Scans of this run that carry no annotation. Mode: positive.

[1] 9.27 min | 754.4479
m/z: 754.4432 750.9187 712.4622 703.4435 692.4464 677.9664 677.4619 671.4716 670.9678 670.4687 669.9686 669.4661 665.5085 632.2179
relative abundance: 12 3 6 4 3 4 7 3 6 52 91 100 3 2

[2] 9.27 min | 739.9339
m/z: 739.9242 737.0711 704.4525 671.4697 670.9745 670.4656 669.9666 669.4646 666.9868 560.3121 271.7095 245.1303 233.1699 184.0469
relative abundance: 30 6 5 6 11 29 42 100 8 5 5 5 7 6

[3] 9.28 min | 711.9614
m/z: 711.9538 710.0321 709.5269 688.4310 687.9363 687.4415 685.4619 677.9418 677.4555 671.4611 670.9641 670.4696 669.9675 669.4664
relative abundance: 67 8 11 7 8 6 6 7 11 6 14 41 93 100

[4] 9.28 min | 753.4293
m/z: 751.5425 751.0774 750.8922 711.9585 680.4575 677.9640 674.9851 670.9652 670.4692 669.9668 669.4667 669.3281 669.2843 668.4829
relative abundance: 4 4 4 4 3 4 4 18 42 92 100 4 3 7

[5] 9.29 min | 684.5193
m/z: 684.5221 683.0098 682.5081 682.0085 681.5058 681.0043 658.9722 658.4718 657.0035 656.5014 655.9979 173.1535 115.1086
relative abundance: 3 6 19 57 100 79 4 3 4 5 6 3 2

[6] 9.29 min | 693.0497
m/z: 693.0442 691.0219 690.0093 689.4938 685.4802 669.4753 658.4703 656.9951 656.5015 656.0005 241.1994 173.1509 117.0876 115.1110
relative abundance: 100 17 30 39 12 16 13 16 44 37 15 14 12 13

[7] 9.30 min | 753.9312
m/z: 753.9300 751.4172 745.5340 689.4773 677.9398 676.4723 674.9838 671.5481 671.4717 670.9695 670.4672 670.0596 669.9662 669.4668
relative abundance: 6 3 3 3 4 4 3 3 4 18 43 3 79 100

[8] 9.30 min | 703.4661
m/z: 703.4605 701.5334 701.0240 700.5180 699.9603 699.4777 683.9468 670.9703 670.4707 670.0737 669.9642 669.4620 658.4743 656.4967
relative abundance: 18 5 6 8 5 5 6 14 25 5 61 100 4 5

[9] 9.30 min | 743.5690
m/z: 741.9369 741.5364 741.0228 740.9257 739.9191 711.9470 670.9539 670.4725 669.9682 669.4640 667.4963 666.9882 157.1200 117.0900
relative abundance: 14 22 21 16 26 13 25 40 62 100 20 27 16 12

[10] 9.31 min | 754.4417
m/z: 754.4362 751.0403 712.9597 711.9488 703.9696 703.4575 680.9495 677.4498 674.9636 670.9744 670.6627 670.4687 669.9664 669.4651
relative abundance: 6 3 3 6 3 4 3 5 3 16 4 40 95 100

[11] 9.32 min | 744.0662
m/z: 744.0604 741.9457 741.5261 678.4729 677.9550 670.9938 670.4656 669.9667 669.4625 667.9893 667.4954 666.9896 664.5095 157.1203
relative abundance: 94 16 20 15 15 23 46 95 100 15 32 23 20 14

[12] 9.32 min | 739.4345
m/z: 736.0363 671.4658 670.9741 670.4698 669.9686 669.4626 669.3798 554.4260 494.3536 322.7158 173.1504 157.1208 115.0728 101.0592
relative abundance: 12 9 22 61 82 100 6 6 6 6 7 15 6 6

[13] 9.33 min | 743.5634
m/z: 743.5590 741.5240 741.4426 741.0260 740.9326 740.4292 739.9261 677.4641 670.4664 669.9670 669.4683 667.4836 666.9888 664.5091
relative abundance: 100 21 13 29 31 12 15 12 26 64 79 14 31 15

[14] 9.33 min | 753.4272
m/z: 750.9381 749.9255 749.4962 712.9582 712.4517 686.4536 680.9625 675.4651 671.5490 670.9731 670.4679 669.9678 669.4674 667.9969
relative abundance: 3 3 5 3 3 4 4 3 3 15 66 91 100 4

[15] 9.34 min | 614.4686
m/z: 614.4633 612.4425 611.9204 611.4242 405.2993 394.8109 385.8006 327.7663 307.7501 290.2160 271.2215 270.2139 232.1900 173.1543
relative abundance: 100 16 26 13 11 11 16 11 12 11 11 13 12 17

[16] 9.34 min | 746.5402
m/z: 746.5338 744.5620 744.0586 743.5562 677.9531 670.9677 670.4651 669.9684 669.4674 667.9852 667.4862 666.9840 215.1608 157.1206
relative abundance: 29 20 39 43 9 10 22 63 100 15 14 33 10 13

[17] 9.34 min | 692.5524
m/z: 690.5102 689.9946 689.4941 688.9844 685.0091 658.4659 657.4960 656.9968 656.4969 655.9944 354.8400 289.2371 231.1934 175.1345
relative abundance: 38 58 100 64 39 33 48 56 38 80 26 41 51 33

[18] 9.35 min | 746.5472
m/z: 744.5580 744.0578 743.5573 670.9722 670.4646 669.9667 669.4653 668.4907 667.9899 667.4879 666.9899 665.0132 654.4252 157.1197
relative abundance: 28 45 37 6 16 50 100 7 7 20 26 6 5 13

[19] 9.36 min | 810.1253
m/z: 810.1141 808.3816 777.5469 671.7908 670.4756 669.9639 669.4644 561.3903 289.2311 233.1739 232.1976 173.1495 117.0915 115.1104
relative abundance: 100 7 5 5 18 26 21 5 5 7 5 10 6 8

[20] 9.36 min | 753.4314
m/z: 751.5644 750.9207 750.5118 750.4144 750.0261 671.4807 670.9750 670.4697 669.9696 669.4672 669.3879 669.2900 668.4594 272.1652
relative abundance: 5 3 3 3 3 3 14 34 79 100 5 2 2 2

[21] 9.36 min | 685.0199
m/z: 685.0168 683.0202 682.5092 682.1882 682.0076 681.5065 681.0024 658.4720 656.9989 656.4967 655.9990 233.1750 231.1989 173.1517
relative abundance: 16 14 23 3 90 100 45 6 5 5 5 5 3 14

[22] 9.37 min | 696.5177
m/z: 696.5090 694.5342 694.0329 693.5309 685.5247 685.0157 669.9621 669.4658 371.2376 231.1949 175.1310 173.1525 117.0899 115.1108
relative abundance: 54 39 92 100 7 8 6 3 3 5 4 11 6 9

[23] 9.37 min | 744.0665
m/z: 744.0576 742.0270 741.5205 741.0284 698.4805 670.4691 669.9676 669.4658 666.9902 665.0265 215.1648 157.1211 117.0895 115.0736
relative abundance: 100 13 17 36 9 23 50 56 18 13 8 24 13 12

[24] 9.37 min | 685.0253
m/z: 685.0197 683.5148 683.0085 682.5048 682.0067 681.5028 681.0022 657.0074 656.5008 655.9960 289.2353 233.1802 231.1939 173.1519
relative abundance: 18 4 8 27 74 100 29 5 5 6 5 4 5 5

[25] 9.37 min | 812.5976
m/z: 812.5923 810.6223 810.1158 809.6171 801.0879 670.4714 669.9703 669.4639 311.2135 233.1741 231.1929 173.1548 117.0912 115.1102
relative abundance: 70 77 100 86 10 28 34 30 9 9 10 37 15 22

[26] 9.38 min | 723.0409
m/z: 723.0356 721.4519 721.3146 721.0571 720.4942 719.9331 706.5222 670.4709 669.4683 668.9628 668.4620 173.1524 117.0888 115.1128
relative abundance: 100 12 11 11 19 27 11 31 28 19 13 16 12 12

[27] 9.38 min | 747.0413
m/z: 747.0353 745.0563 744.5566 744.0576 743.5588 677.4372 670.4668 669.9625 669.4631 667.9937 667.4860 666.9862 215.1613 157.1231
relative abundance: 48 43 68 70 37 14 29 68 100 13 24 43 13 15

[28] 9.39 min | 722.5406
m/z: 722.5303 721.0371 720.5187 719.5067 686.4243 670.4568 669.4657 668.4469 327.7637 283.2567 155.8559 118.0541 117.0916 115.1118
relative abundance: 100 14 8 10 7 7 8 9 11 10 7 8 11 19

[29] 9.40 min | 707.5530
m/z: 707.5464 705.4975 704.9955 704.4940 703.9877 685.5312 670.4649 669.9640 669.4650 365.1338 283.2652 175.1324 117.0895 115.1117
relative abundance: 100 6 8 18 14 4 6 23 9 17 5 4 4 4

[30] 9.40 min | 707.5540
m/z: 707.5453 705.9966 705.5079 704.9948 704.4960 703.9929 699.5374 670.4614 669.9636 669.4684 366.1381 365.1325 173.1532 115.1113
relative abundance: 100 5 5 20 13 14 4 7 7 10 5 10 8 7

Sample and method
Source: Homo sapiens
Mass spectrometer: maXis
Preparation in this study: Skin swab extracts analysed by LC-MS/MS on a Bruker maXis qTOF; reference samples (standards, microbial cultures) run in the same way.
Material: skin swab
Data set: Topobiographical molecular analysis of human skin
